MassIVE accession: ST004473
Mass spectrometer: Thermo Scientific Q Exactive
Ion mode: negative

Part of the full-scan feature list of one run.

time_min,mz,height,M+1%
17.24,630.932,1.3e5,-
17.25,120.017,3.4e5,-
17.25,428.014,2.8e5,-
17.25,553.960,2.7e5,-
17.25,688.945,2.5e5,-
17.25,659.980,2.5e5,-
17.25,512.958,2.1e5,-
17.25,226.028,1.1e5,-
17.26,610.936,3.6e5,-
17.26,950.928,3.2e5,-
17.26,536.948,2.6e5,-
17.26,647.944,2.6e5,-
17.26,262.878,2.6e5,-
17.26,681.948,2.1e5,-
17.26,264.008,2.1e5,-
17.26,227.005,1.9e5,-
17.26,692.974,1.7e5,-
17.26,487.001,1.6e5,-
17.26,171.027,1.6e5,-
17.26,533.950,1.3e5,-
17.26,280.969,7.3e4,-
17.27,331.000,4.1e5,-
17.27,224.015,3.7e5,-
17.27,712.964,3.4e5,-
17.27,546.975,2.6e5,-
17.27,120.020,2.3e5,-
17.27,697.956,1.9e5,-
17.27,636.464,1.9e5,-
17.27,604.958,1.6e5,-
17.27,650.990,1.5e5,-
17.28,99.038,3.0e5,-
17.28,602.977,2.8e5,-
17.28,283.961,1.8e5,-
17.28,411.254,1.4e5,-
17.28,222.982,1.0e5,-
17.29,386.943,3.9e5,-
17.29,692.940,3.6e5,58
17.29,344.809,2.9e5,-
17.29,764.940,2.8e5,-
17.29,413.003,2.7e5,-
17.29,262.876,2.5e5,-
17.29,643.979,2.1e5,-
17.29,611.437,1.9e5,-
17.29,225.995,1.9e5,-
17.29,365.964,1.8e5,-
17.29,180.042,1.8e5,-
17.29,775.444,1.7e5,-
17.29,452.985,7.6e4,-
17.30,82.003,2.3e5,-
17.31,143.075,7.8e4,-
17.32,180.038,2.0e5,-
17.32,562.971,1.7e5,-
17.33,623.983,3.4e5,74
17.33,495.947,2.8e5,-
17.33,794.967,1.9e5,-
17.33,541.979,1.7e5,-
17.34,566.471,4.0e5,-
17.34,183.014,3.5e5,-
17.34,751.969,2.8e5,-
17.34,560.978,2.6e5,-
17.34,141.124,1.7e5,-
17.34,430.984,1.5e5,-
17.35,451.983,4.1e5,-
17.35,868.925,3.8e5,-
17.35,582.981,3.7e5,-
17.35,587.964,3.4e5,-
17.35,561.975,2.8e5,-
17.35,521.967,2.8e5,-
17.35,813.016,2.6e5,-
17.35,525.469,2.5e5,-
17.35,671.932,2.3e5,-
17.35,764.942,2.3e5,-
17.35,741.982,2.2e5,-
17.35,340.990,1.9e5,-
17.36,632.953,3.8e5,-
17.36,741.956,3.6e5,-
17.36,782.958,3.2e5,-
17.36,852.951,2.3e5,-
17.36,546.962,1.9e5,-
17.36,615.952,1.9e5,-
17.36,140.982,1.7e5,-
17.36,410.721,1.5e5,-
17.37,799.969,2.8e5,-
17.37,181.088,2.5e5,-
17.37,746.987,2.2e5,-
17.37,753.938,1.7e5,-
17.37,966.959,3.7e5,-
17.37,472.037,3.0e5,-
17.37,705.986,2.8e5,-
17.37,263.149,2.8e5,-
17.37,775.442,2.6e5,-
17.37,541.966,2.4e5,-
17.37,823.959,2.1e5,-
17.37,905.988,1.9e5,-
17.37,665.486,1.8e5,-
17.38,390.001,2.6e5,-
17.38,492.007,2.1e5,-
17.38,566.972,2.1e5,-
17.38,143.071,1.7e5,-
17.38,701.024,1.7e5,-
